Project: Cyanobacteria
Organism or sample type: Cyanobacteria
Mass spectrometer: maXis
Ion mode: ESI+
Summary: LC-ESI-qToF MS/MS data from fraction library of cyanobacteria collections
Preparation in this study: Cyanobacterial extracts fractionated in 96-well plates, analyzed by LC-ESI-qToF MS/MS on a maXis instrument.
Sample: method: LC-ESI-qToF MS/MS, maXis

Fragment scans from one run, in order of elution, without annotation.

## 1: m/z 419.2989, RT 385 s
110.9802:0.243;144.0711:0.228;168.0776:0.252;180.1191:0.233;183.0936:0.223;215.0732:0.243;219.0971:1.000;232.1156:0.233;233.1114:0.247;235.1315:0.699;
236.1707:0.247;246.1254:0.223;249.1474:0.374;264.1762:0.262;272.1982:0.277;279.1907:0.291;280.1093:0.228;305.1065:0.228;306.2096:0.233;331.6503:0.267;
339.2469:0.320;340.2116:0.233;341.2146:0.233;356.2253:0.247;375.2204:0.272;385.2301:0.490;399.2109:0.272;400.2601:0.243

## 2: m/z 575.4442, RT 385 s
99.0453:0.932;109.0575:0.762;138.0998:0.932;140.0927:0.661;141.1618:0.729;149.0246:0.678;153.0507:0.729;158.9670:0.644;165.0798:0.882;166.0921:0.779;
194.0522:0.661;198.9906:0.746;202.8726:0.746;203.0342:0.661;213.0233:0.830;239.1438:0.661;277.1360:1.000;287.1381:0.729;291.1892:0.746;291.2266:0.644;
363.2466:0.695;404.2519:0.779;417.2237:0.712;422.7218:0.644;422.8855:0.678;445.2589:0.661;502.3048:0.712;538.2313:0.661

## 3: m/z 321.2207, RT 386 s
95.0827:0.156;119.0996:0.149;120.0856:0.156;123.1187:0.153;127.1058:0.143;133.0711:0.156;133.1055:0.162;135.1200:0.146;137.0937:0.280;147.1149:0.206;
151.1094:0.140;158.1176:0.171;163.1126:0.296;167.1115:0.159;170.1068:0.146;175.1036:0.202;175.1457:0.209;221.1638:0.168;239.1502:0.146;241.1946:0.162;
259.2055:0.349;260.2069:0.149;277.2166:0.791;295.1493:0.162;304.1585:0.196;318.6969:0.165;319.1835:0.199;319.2248:1.000

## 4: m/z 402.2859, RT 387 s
69.9811:0.064;132.0971:0.059;149.0801:0.106;159.0821:0.060;164.1056:1.000;165.1071:0.143;172.0967:0.117;177.0913:0.064;193.0804:0.096;199.0638:0.059;
211.0626:0.058;221.1131:0.103;238.9656:0.059;241.1952:0.057;261.1725:0.060;283.2569:0.094;316.2009:0.078;317.1725:0.065;321.2024:0.143;322.2057:0.123;
359.2128:0.062;367.2103:0.062;368.3106:0.074;374.2669:0.501;375.2725:0.126;399.3072:0.488;400.2223:0.072;400.3089:0.527

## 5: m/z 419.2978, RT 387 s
122.0676:0.277;143.0874:0.277;146.0705:0.299;178.0976:0.266;182.0477:0.288;191.0989:0.413;194.0898:0.342;198.0682:0.283;208.1036:0.277;210.1526:0.283;
211.0643:0.413;219.0966:1.000;220.1202:0.402;223.1662:0.321;232.1123:0.283;235.1286:0.919;248.1155:0.288;305.1764:0.293;321.2040:0.299;329.0280:0.272;
335.1684:0.277;338.2302:0.435;359.2183:0.473;373.1993:0.402;382.6750:0.299;385.2292:0.663;386.2028:0.332;386.2349:0.391

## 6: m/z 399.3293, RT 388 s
119.0908:0.087;127.0271:0.087;130.0648:0.086;135.0783:0.184;140.0705:0.086;163.1014:0.101;164.1061:0.890;169.1061:0.105;172.0961:0.273;180.0711:0.096;
199.1423:0.101;205.1554:0.086;207.1328:0.086;263.1407:0.110;271.2664:0.105;319.2215:0.241;321.2018:1.000;322.2075:0.469;323.2141:0.138;324.2138:0.096;
335.1937:0.087;336.1855:0.096;336.2877:0.100;355.1519:0.086;360.0975:0.093;360.7360:0.089;374.2688:0.572;397.2927:0.787

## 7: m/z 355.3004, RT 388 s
144.0854:0.146;151.1087:0.148;163.1142:0.230;171.1257:0.157;176.1110:0.137;177.1267:0.160;179.1082:0.154;185.1407:0.146;187.1447:0.137;217.0744:0.191;
223.1602:0.143;229.0720:0.204;240.1022:0.213;247.0872:0.151;277.2142:0.543;278.1840:0.168;278.2206:0.148;283.1153:0.140;302.2971:0.140;305.2431:0.162;
320.2244:0.154;321.1867:0.148;335.1628:0.151;335.1925:0.244;341.2100:0.204;353.1942:0.219;353.2266:0.224;353.2639:1.000

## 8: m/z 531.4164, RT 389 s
150.1027:0.024;155.1432:0.025;164.1055:0.269;165.1109:0.047;190.0856:0.040;205.0810:0.023;241.0989:0.024;260.0523:0.023;277.1373:0.024;295.1350:0.023;
302.1411:0.028;320.6515:0.023;341.1149:0.026;360.2423:0.035;365.2480:0.023;370.9030:0.023;373.7564:0.031;374.2658:0.173;375.2708:0.058;383.1143:0.024;
402.2632:1.000;403.2685:0.146;404.2634:0.049;405.2885:0.025;434.3023:0.023;515.3459:0.347;516.3472:0.086;529.3676:0.113

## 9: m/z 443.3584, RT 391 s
111.1164:0.069;118.0395:0.062;205.0793:0.083;211.0612:0.113;229.0652:0.059;245.1100:0.126;245.7504:0.072;247.1276:0.087;257.8966:0.064;279.1237:0.060;
287.1612:0.140;290.0182:0.058;337.2331:0.091;348.1384:0.062;357.1674:0.061;358.0489:0.059;359.1810:0.059;362.6999:0.074;363.1424:0.059;363.2502:0.098;
377.2256:0.081;380.0996:0.074;387.1414:0.065;387.2272:0.067;407.2323:0.060;441.0307:0.066;441.3170:1.000;441.7580:0.106

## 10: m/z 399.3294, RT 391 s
109.0989:0.112;125.0628:0.129;132.0853:0.126;156.9905:0.150;164.1044:0.179;166.1245:0.107;172.0945:0.122;201.1185:0.105;201.1608:0.107;211.0542:0.117;
213.1275:0.115;215.0904:0.131;220.0989:0.105;224.1777:0.115;277.3045:0.107;314.1378:0.126;319.2178:0.406;321.2013:0.332;322.1948:0.117;336.2834:0.117;
341.2059:0.126;358.1205:0.126;358.2297:0.105;359.0985:0.122;374.2685:0.105;389.8203:0.105;397.2249:0.162;397.2921:1.000

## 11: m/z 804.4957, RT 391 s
219.0991:0.583;243.0093:0.440;313.2888:0.464;335.1602:0.583;346.1693:0.571;359.2086:0.476;373.2139:0.476;376.1842:0.583;395.2027:0.476;399.1493:0.548;
405.2683:0.452;406.2856:0.452;416.3656:0.548;423.0771:0.536;428.9680:0.524;443.2403:0.619;448.8224:0.464;544.2497:0.536;575.2448:0.440;598.8047:0.524;
601.3010:0.488;666.3691:0.548;680.3381:1.000;713.7938:0.476;718.3634:0.536;768.4272:0.452;801.4979:0.750;802.8226:0.500

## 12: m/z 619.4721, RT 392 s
131.0831:0.418;161.1397:0.369;201.9180:0.427;215.1021:0.437;270.1427:0.379;277.1454:0.476;280.1988:0.369;295.1520:0.388;295.1896:0.398;311.2518:0.388;
319.2245:1.000;319.2735:0.457;321.2011:0.728;322.1850:0.379;323.1855:0.408;323.2180:0.884;324.2128:0.408;329.0668:0.379;335.2149:0.457;358.0489:0.495;
363.1853:0.427;364.2443:0.427;416.1991:0.379;498.7151:0.388;500.2630:0.418;607.6770:0.418;616.2636:0.418;617.4022:0.544

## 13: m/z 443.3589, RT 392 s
127.0383:0.119;158.9619:0.105;159.1150:0.142;177.0206:0.125;177.1106:0.119;181.0498:0.139;203.0795:0.130;229.0887:0.108;245.1120:0.360;287.1581:0.326;
298.2721:0.173;301.1249:0.139;305.8925:0.105;327.1204:0.127;342.1488:0.102;343.2025:0.156;357.1648:0.105;358.1731:0.105;365.1417:0.105;379.2443:0.105;
399.2531:0.102;409.2370:0.116;412.2744:0.105;423.2455:0.130;423.7534:0.105;441.2188:0.136;441.3170:1.000;441.7734:0.108

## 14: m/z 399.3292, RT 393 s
118.0786:0.098;128.0655:0.112;131.0878:0.080;143.0813:0.080;162.9742:0.080;172.0955:0.149;191.1106:0.104;209.1340:0.118;243.9164:0.092;248.7205:0.086;
277.2750:0.078;293.0974:0.098;295.0087:0.096;313.1439:0.082;319.2264:0.163;321.2089:0.167;322.2396:0.082;323.2180:0.127;339.1440:0.088;345.2483:0.118;
354.2407:0.086;360.1913:0.135;369.9379:0.090;374.1646:0.092;374.2704:0.092;383.2236:0.098;390.2335:0.088;397.2932:1.000

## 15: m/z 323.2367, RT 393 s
95.0845:0.311;141.1239:0.187;143.0837:0.192;147.1209:0.375;148.1221:0.197;151.0064:0.251;151.1140:0.187;167.1061:0.212;177.1292:0.251;179.1447:0.237;
185.0025:0.266;194.8125:0.177;197.0795:0.271;201.9748:0.286;220.0899:0.182;233.2282:0.266;259.1930:0.212;275.2042:0.241;277.2199:0.335;279.1920:0.177;
285.2826:0.182;300.2587:0.217;303.2562:0.192;303.9498:0.266;320.2277:0.345;321.1017:0.197;321.1615:0.192;321.1996:1.000

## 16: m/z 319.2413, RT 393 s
107.0857:0.579;112.1174:0.579;119.0820:0.605;121.1017:0.776;137.0655:0.750;145.0689:0.645;153.1122:0.658;160.0654:0.750;163.1445:0.631;164.1094:0.592;
191.1381:0.566;197.0775:0.566;201.9437:0.553;219.1435:0.553;223.1659:0.724;225.1743:0.619;233.1613:0.619;246.0159:0.711;252.0399:1.000;254.2407:0.526;
256.1706:0.500;257.1048:0.592;264.1607:0.605;265.1969:0.526;279.2371:0.566;297.1594:0.592;297.9971:0.526;303.2319:0.566

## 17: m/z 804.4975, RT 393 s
190.1460:1.000;211.1449:0.906;222.1235:0.774;235.0830:0.906;241.0341:0.943;290.1609:0.717;347.0442:0.906;349.2352:0.717;361.2160:0.868;378.1946:0.717;
384.2568:0.830;402.2373:0.943;407.2464:0.698;425.2337:0.717;440.4169:0.774;443.2450:0.754;479.2941:0.736;499.1646:0.792;513.2023:0.698;516.1870:0.943;
519.2165:0.868;557.4322:0.736;622.8481:0.717;680.3243:1.000;701.4314:0.717;731.1862:0.717;753.7577:0.717;757.4278:0.754

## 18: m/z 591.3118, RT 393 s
135.0432:0.405;153.0531:0.375;166.0841:0.841;167.0881:0.336;188.0796:0.233;191.0693:0.216;192.9987:0.384;220.0941:0.526;224.1779:0.246;247.1629:0.228;
248.0893:0.797;260.1327:0.237;278.1407:0.241;291.1930:1.000;292.1948:0.349;311.2586:0.237;312.2607:0.246;389.2669:0.211;420.2706:0.284;421.2680:0.310;
439.2357:0.220;443.2576:0.263;480.1659:0.254;542.3158:0.237;555.2990:0.539;573.3709:0.224;589.2546:0.448;589.4039:0.306

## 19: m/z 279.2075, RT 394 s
60.0078:0.491;88.9811:0.313;107.0878:0.390;120.8522:0.364;123.0921:0.407;147.1186:0.483;148.1221:0.398;149.0210:1.000;149.1291:0.330;153.0187:0.313;
153.1256:0.381;155.1061:0.364;164.1146:0.373;171.0502:0.339;177.1240:0.339;189.1731:0.330;191.1850:0.466;196.0591:0.398;196.9156:0.322;200.1208:0.373;
207.1958:0.356;213.1221:0.356;235.1558:0.322;243.2176:0.508;261.2174:0.695;263.2430:0.381;269.1693:0.390;277.1772:0.398

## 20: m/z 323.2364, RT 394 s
105.0686:0.331;111.0830:0.338;121.0602:0.317;121.0952:0.331;122.0191:0.387;131.0263:0.324;131.0856:0.296;135.1176:0.275;137.0004:0.282;145.1026:0.331;
151.1092:1.000;153.0925:0.296;155.1012:0.296;161.0970:0.317;167.1396:0.345;182.1281:0.338;183.0990:0.303;193.1549:0.437;197.0759:0.895;198.0932:0.275;
205.1525:0.310;261.1643:0.296;272.2146:0.324;281.1429:0.310;310.0141:0.303;314.7170:0.289;321.1367:0.289;321.1997:1.000

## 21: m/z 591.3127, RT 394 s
111.1149:0.212;135.0427:1.000;139.0956:0.230;166.0874:0.721;172.0460:0.216;188.0665:0.653;208.0964:0.225;247.1005:0.230;248.0901:0.716;249.1045:0.234;
250.1068:0.225;278.1408:0.221;288.0696:0.216;290.2063:0.261;291.1929:0.239;292.1914:0.266;297.2282:0.212;301.1044:0.243;323.2245:0.356;329.1540:0.252;
363.2200:0.212;411.2206:0.221;509.2605:0.221;513.0358:0.225;522.1097:0.243;523.2847:0.414;555.2982:0.676;556.3117:0.288

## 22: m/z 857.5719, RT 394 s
251.1371:0.106;301.0894:0.226;314.2864:0.113;315.1091:0.168;364.2601:0.102;374.0994:0.102;387.1848:0.102;431.9335:0.111;469.2862:0.104;497.3001:0.213;
498.3043:0.128;523.3474:0.111;569.3237:0.117;570.3472:0.111;583.3502:0.294;639.4029:0.104;694.4658:0.128;695.4365:0.126;708.4344:0.117;725.4433:0.485;
810.4607:0.104;811.4808:1.000;812.4792:0.379;812.7684:0.115;813.4757:0.134;813.5149:0.296;839.5177:0.177;841.5154:0.134

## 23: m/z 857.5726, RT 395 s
176.0737:0.131;323.1165:0.151;337.1638:0.128;372.1701:0.184;377.2659:0.131;383.2063:0.212;415.1645:0.131;431.7509:0.144;443.1844:0.136;444.1921:0.128;
497.3075:0.290;509.4305:0.141;569.3276:0.270;583.3456:0.181;611.3423:0.242;639.3994:0.179;666.4258:0.164;708.4432:0.275;725.4426:0.237;726.4493:0.317;
727.4448:0.234;769.4581:0.146;799.4919:0.171;811.4823:1.000;812.4812:0.710;813.4899:0.363;839.5198:0.191;840.5081:0.166

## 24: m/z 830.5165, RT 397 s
147.1134:0.671;164.1040:0.537;164.9388:0.512;175.0687:0.634;189.0878:0.512;224.0940:1.000;226.9454:0.768;249.1251:0.610;288.1533:0.756;310.1885:0.634;
355.2934:0.597;363.2494:0.890;378.1978:0.573;404.2130:0.878;424.2955:0.988;431.2817:0.659;439.2056:0.549;446.2914:0.525;451.2074:0.610;453.2644:0.537;
470.2469:0.585;491.2975:0.549;491.3902:0.525;540.2357:0.525;564.2040:0.549;608.9576:0.634;730.4099:0.573;802.1453:0.561

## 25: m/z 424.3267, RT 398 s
152.0663:0.659;153.0723:0.091;154.0475:0.064;169.0722:0.065;182.0776:0.171;183.0858:0.256;184.0915:0.063;200.0886:0.066;212.0853:0.068;215.0758:0.285;
216.0793:0.064;223.1437:0.074;224.0878:1.000;225.0944:0.078;237.1406:0.061;239.1500:0.168;263.1560:0.159;277.1741:0.084;279.2283:0.104;280.1506:0.071;
288.9170:0.069;385.1780:0.119;387.2542:0.136;392.2748:0.098;406.2892:0.531;407.2942:0.118;421.2521:0.098;422.2808:0.064

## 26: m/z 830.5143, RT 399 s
155.0462:0.490;185.1293:0.551;226.9521:0.572;287.1203:0.510;350.8914:0.459;376.1822:0.520;404.2105:1.000;405.2198:0.490;427.0363:0.613;455.2749:0.490;
486.2416:0.480;487.3438:0.459;490.2920:0.449;491.2246:0.551;491.3282:0.531;504.7059:0.490;552.2551:0.531;600.2659:0.439;655.3882:0.541;660.3655:0.459;
692.7915:0.490;706.7434:0.561;708.3952:0.541;727.4387:0.949;748.8996:0.520;755.4061:0.439;771.9722:0.459;812.4595:0.510

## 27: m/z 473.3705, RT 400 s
121.0750:0.608;122.8532:0.681;143.8150:0.623;150.0389:0.594;177.1709:0.739;221.1567:0.638;228.0437:0.681;234.0762:0.666;245.0919:0.666;251.0951:0.681;
255.0973:0.666;259.1119:0.623;271.2095:0.608;289.1165:0.739;289.1402:0.652;304.0909:0.696;309.9882:0.594;315.6697:0.753;347.1949:0.696;369.1369:0.580;
386.1968:0.826;404.2702:1.000;405.0789:0.594;418.1859:0.594;421.2236:0.696;444.7195:0.696;453.1281:0.768;471.2429:0.971

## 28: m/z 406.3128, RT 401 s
132.0621:0.086;140.0645:0.046;171.0599:0.054;172.0917:0.059;177.1312:0.057;184.1230:0.048;193.0827:0.044;201.1687:0.081;204.1010:0.062;206.8999:0.061;
263.1676:0.076;270.1813:0.046;273.0777:0.047;273.1336:0.048;278.0965:0.047;283.1692:0.049;297.2372:0.048;316.1508:0.049;318.1996:0.051;324.3318:0.045;
327.2920:0.047;338.2929:0.054;349.6543:0.046;369.3153:0.094;375.1841:0.047;385.3028:0.055;403.2685:0.275;404.2747:1.000

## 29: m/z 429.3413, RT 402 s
139.0599:0.846;159.0843:0.738;177.1207:0.723;179.1048:0.800;194.1208:0.677;206.1078:0.677;211.0633:0.769;231.0895:0.615;239.1183:0.707;247.1296:0.831;
249.1625:0.784;257.0689:0.815;270.0865:0.769;303.1478:1.000;321.1890:0.707;329.1852:0.631;352.1897:0.677;362.9379:0.615;363.2524:0.908;371.1626:0.831;
373.1976:0.707;383.7134:0.723;397.7420:0.738;401.0314:0.631;407.2209:0.723;413.3446:0.692;426.7480:0.815;427.1840:0.615

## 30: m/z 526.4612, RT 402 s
119.0773:0.278;181.1911:0.256;221.1398:0.322;260.1992:0.256;271.2576:0.261;275.1637:0.228;307.2297:0.244;325.1927:0.272;327.1929:0.600;332.1892:0.233;
333.9982:0.250;352.2009:0.261;376.2529:0.233;380.1962:0.239;389.2616:0.272;393.2141:0.233;394.8853:0.244;406.8796:0.261;423.7191:0.283;449.2473:0.239;
463.0303:0.267;479.4406:0.233;483.2614:0.267;509.4016:1.000;510.4071:0.700;511.4193:0.461;519.2284:0.317;523.2908:0.244

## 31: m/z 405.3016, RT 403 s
117.0684:0.067;132.0632:0.060;140.0641:0.057;223.1623:0.066;296.1545:0.051;317.1431:0.041;318.2180:0.048;323.2167:0.055;336.2887:0.041;345.2371:0.065;
350.2969:0.051;364.2060:0.048;368.3100:0.041;369.3187:0.117;373.2751:0.041;387.2504:0.068;389.2652:0.044;390.7480:0.041;403.1986:0.055;403.2692:1.000;
403.3260:0.046

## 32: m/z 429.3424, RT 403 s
105.0664:0.476;131.0807:0.500;144.0421:0.595;147.1183:0.512;187.0707:0.500;203.0224:0.560;220.2494:0.583;226.9604:0.536;232.1379:0.548;238.9402:0.488;
241.0832:0.631;248.1303:0.476;249.0686:0.488;261.0833:0.500;300.1271:0.548;325.1430:0.536;354.1539:0.476;363.2460:1.000;367.1785:0.512;367.2258:0.654;
369.2332:0.595;393.2147:0.571;406.2101:0.512;409.2725:0.452;426.2993:0.488;426.7076:0.560;427.2563:0.678;427.3040:0.500

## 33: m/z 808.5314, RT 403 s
119.0724:0.424;134.0961:1.000;149.1798:0.415;152.9445:0.415;180.1042:0.373;212.1268:0.636;213.1303:0.398;220.1680:0.644;235.1863:0.424;273.0914:0.364;
276.1602:0.441;300.0064:0.373;312.1582:0.390;325.2208:0.390;345.2136:0.627;346.2283:0.432;373.1752:0.466;404.2760:0.636;421.2979:0.466;441.8249:0.415;
442.2224:0.534;493.2760:0.466;553.2101:0.390;647.3224:0.373;730.9535:0.424;757.2347:0.381;765.7202:0.559;806.4741:0.441

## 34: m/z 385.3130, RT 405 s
137.9757:0.317;144.1002:0.573;145.1036:0.600;150.9574:0.255;169.1033:0.276;184.0453:0.262;187.1553:0.290;207.0409:0.379;207.1727:0.269;210.0386:0.262;
219.2053:0.269;238.1474:0.297;240.1480:0.276;271.0467:0.303;280.2389:0.310;287.3064:0.297;302.1721:0.276;307.1189:0.276;307.2180:0.524;309.1697:0.379;
341.2142:0.276;347.2034:0.310;349.2238:0.338;350.2672:0.814;351.2733:1.000;382.2188:0.269;382.2811:0.462;383.3037:0.579

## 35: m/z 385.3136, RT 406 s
135.0804:0.411;145.0832:0.544;145.1000:0.422;157.0978:0.489;177.1237:0.400;191.1517:0.522;231.1022:0.478;237.1349:0.533;244.2134:0.489;264.1541:0.478;
279.2288:0.822;282.0777:0.456;295.1965:0.511;295.2375:0.489;299.0595:0.433;311.9756:0.533;319.2381:0.456;323.2083:0.722;327.8802:0.511;337.2514:0.544;
339.0924:0.500;345.1703:0.467;350.2627:0.544;351.2705:0.689;352.2719:0.478;368.3070:1.000;371.2211:0.433;382.3978:0.478

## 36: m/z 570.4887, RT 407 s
119.0820:0.241;132.9790:0.305;133.0988:0.253;144.1067:0.236;161.0918:0.287;225.0577:0.259;255.1044:0.253;265.1578:0.253;267.0116:0.287;271.2607:0.247;
283.2723:0.236;288.9110:0.230;301.1282:0.264;321.1755:0.264;341.1332:0.259;359.3201:0.259;368.1559:0.328;371.2344:0.316;379.2711:0.253;408.2468:0.287;
415.1118:0.281;453.3473:0.512;502.8574:0.241;509.4126:0.293;553.4349:1.000;556.3374:0.310;567.2771:0.264;568.2825:0.339

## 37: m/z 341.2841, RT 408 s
102.8866:0.396;107.0824:0.360;109.0982:0.414;117.0791:0.414;143.0905:0.441;149.0873:0.406;155.1057:0.351;156.0316:0.414;161.0940:0.396;166.0756:0.414;
201.1464:0.351;204.9267:0.396;221.0297:0.459;223.1445:0.469;239.1062:0.333;239.1677:0.342;243.0307:0.406;269.1064:0.342;283.1546:0.342;292.8889:0.333;
293.2057:1.000;294.2130:0.613;295.0490:0.414;303.1445:0.370;304.0739:0.424;312.2564:0.459;321.2343:0.333;339.2343:0.333

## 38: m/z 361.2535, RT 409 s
103.0498:0.062;105.0695:0.195;107.0793:0.092;119.0862:0.065;121.0971:0.071;122.0967:0.068;148.0806:0.081;158.9590:0.059;193.1406:0.062;196.1451:0.072;
205.1437:0.062;209.1307:0.071;218.1425:0.071;219.1696:0.068;223.1327:0.095;230.1559:0.058;248.1397:0.058;252.0141:0.072;267.1284:0.062;277.2167:0.113;
281.1856:0.061;286.0692:0.059;313.1893:0.064;315.2158:0.058;328.2609:1.000;329.2630:0.434;359.1635:0.064;359.2148:0.173

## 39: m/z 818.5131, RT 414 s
118.0438:0.414;180.0947:0.346;202.0809:0.383;203.0905:0.451;255.0978:0.331;274.9265:0.331;278.1136:0.316;294.2498:0.323;333.1737:0.481;337.6716:0.443;
359.1492:0.323;360.2930:0.391;382.2732:0.699;391.2029:0.368;402.2007:0.346;423.1956:0.338;461.2214:0.346;493.2717:0.323;569.2740:0.331;657.3774:0.782;
681.4398:0.474;694.3461:1.000;715.4438:0.323;720.3844:0.474;743.4327:0.376;761.4304:0.564;815.5175:0.534;816.5054:0.406

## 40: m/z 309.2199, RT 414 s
56.9937:0.371;61.0109:0.379;111.0471:0.621;121.1037:0.371;122.0408:0.347;164.0709:0.290;165.0897:0.290;178.1688:0.290;196.8845:0.298;200.1767:0.347;
221.1128:0.290;221.1526:0.314;238.1809:0.323;247.0624:0.347;249.1880:0.298;262.1231:0.330;266.1372:0.435;274.1449:0.290;276.2084:0.371;307.1360:0.339;
307.1848:0.435;307.2177:1.000

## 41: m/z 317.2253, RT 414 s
102.9958:0.422;117.0641:0.566;118.0805:0.530;133.0293:0.494;145.0927:0.434;159.1122:0.590;163.1163:0.518;194.1072:0.446;199.1390:0.506;211.0607:0.422;
240.9843:0.627;265.8808:0.506;291.2293:0.687;296.1891:0.615;315.1084:0.482;315.1548:0.590;315.2204:1.000

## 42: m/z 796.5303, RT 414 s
88.1119:0.244;101.0558:0.190;119.0667:0.190;134.0937:1.000;152.1075:0.194;160.9148:0.198;180.1012:0.322;198.1075:0.508;222.1841:0.702;223.1877:0.281;
243.1085:0.194;249.1220:0.194;251.1587:0.219;262.1438:0.574;287.1362:0.339;301.2384:0.227;321.2287:0.186;331.1971:0.310;332.2018:0.384;382.2700:0.256;
402.2965:0.186;457.0607:0.186;466.3321:0.219;472.2754:0.467;506.2501:0.219;508.3593:0.244;521.3812:0.190;539.2510:0.207

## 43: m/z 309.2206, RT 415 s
98.9501:0.130;107.0876:0.154;130.8326:0.142;147.1136:0.136;153.9110:0.120;162.9716:0.120;167.1420:0.172;180.1055:0.163;181.1032:0.127;182.8349:0.142;
188.9676:0.114;211.0696:0.105;214.9183:0.108;216.1777:0.145;219.9691:0.133;222.9874:0.108;231.1537:0.154;249.1757:0.108;253.1816:0.111;271.1612:0.148;
272.1420:0.123;277.2118:0.133;287.1174:0.142;289.1986:0.142;297.8148:0.184;306.6935:0.127;307.1824:0.148;307.2221:1.000

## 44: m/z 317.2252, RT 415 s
129.0674:0.506;162.9741:0.543;205.1209:0.629;211.1477:0.481;221.1870:0.518;235.1003:0.543;237.2188:0.642;240.0123:0.506;249.1034:0.605;273.1865:0.543;
274.2276:0.703;286.1706:0.691;305.1687:0.444;315.1113:0.481;315.1947:0.592;315.2277:1.000;315.6848:0.765

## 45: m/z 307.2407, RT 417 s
109.1095:0.393;115.0767:0.355;123.1186:0.411;150.9307:0.458;152.0085:0.439;165.0901:0.337;167.1062:0.355;179.0736:0.355;225.0969:0.439;229.1913:0.439;
236.1280:0.355;241.1549:0.420;241.1827:0.411;249.1101:0.514;261.1853:0.337;266.9632:0.355;267.0608:0.439;268.2362:0.346;273.1875:0.402;287.2191:0.393;
288.2116:0.355;291.0908:0.393;295.1799:0.505;305.1591:1.000;305.2043:0.449

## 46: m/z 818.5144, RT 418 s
290.1716:0.474;306.1386:0.188;329.2007:0.163;390.1997:0.972;391.2035:0.170;451.2494:0.241;538.2524:0.308;539.2601:0.226;567.2807:0.261;569.2917:0.178;
570.2915:0.185;658.3769:0.221;678.3392:0.414;679.3377:0.170;694.3405:1.000;695.3359:0.451;696.3520:0.168;715.4406:0.840;716.4435:0.311;743.4548:0.248;
761.4467:0.506;774.4896:0.183

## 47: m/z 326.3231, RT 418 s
109.1003:0.023;170.1549:0.030;184.1660:0.048;286.3028:0.020;294.2783:1.000;295.2808:0.236;296.2844:0.055

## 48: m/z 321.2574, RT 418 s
125.9972:0.197;134.9879:0.197;137.0538:0.237;145.0641:0.217;155.1085:0.192;165.1257:0.217;166.0195:0.182;205.1210:0.232;208.9531:0.222;242.8296:0.242;
249.1790:0.182;257.1942:0.182;263.2428:0.187;271.1416:0.187;277.0861:0.192;277.1789:0.525;279.1473:0.263;281.1660:0.263;282.8405:0.212;288.1486:0.247;
289.1659:0.227;291.1573:0.217;297.1544:0.257;304.0677:0.237;305.2395:0.232;319.1458:0.212;319.1857:1.000;319.2242:0.601

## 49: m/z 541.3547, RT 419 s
117.0750:0.926;187.0656:0.603;198.1379:0.676;226.9518:0.809;234.0344:0.662;254.0788:0.765;275.1414:0.559;288.3161:0.573;303.1522:0.618;310.9081:0.750;
311.2626:0.559;321.1329:0.706;324.1287:0.823;348.2812:0.662;358.1547:0.647;359.1913:1.000;361.2311:0.573;371.2252:0.676;375.1739:0.647;399.1775:0.588;
412.0723:0.632;413.1962:0.588;415.6921:0.573;419.1689:0.706;426.7371:0.588;475.3588:0.647;480.9861:0.794;500.1300:0.618

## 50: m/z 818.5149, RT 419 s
390.1988:1.000;678.3463:0.364;694.3383:0.648;715.4365:0.560;716.4410:0.271;761.4434:0.240

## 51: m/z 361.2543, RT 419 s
108.0847:0.108;122.1068:0.090;131.0854:0.104;159.1023:0.084;180.9345:0.084;195.1152:0.074;204.1357:0.074;206.1111:0.078;215.1021:0.076;217.0770:0.088;
259.7634:0.094;262.0105:0.074;265.1498:0.113;273.1607:0.110;275.1578:0.094;285.1311:0.074;286.3039:0.162;291.0496:0.137;297.1763:0.092;301.1869:0.086;
321.2040:0.074;321.2353:0.192;328.2614:0.350;328.3993:0.168;329.2606:0.096;334.2901:0.076;347.1625:0.096;359.2171:1.000
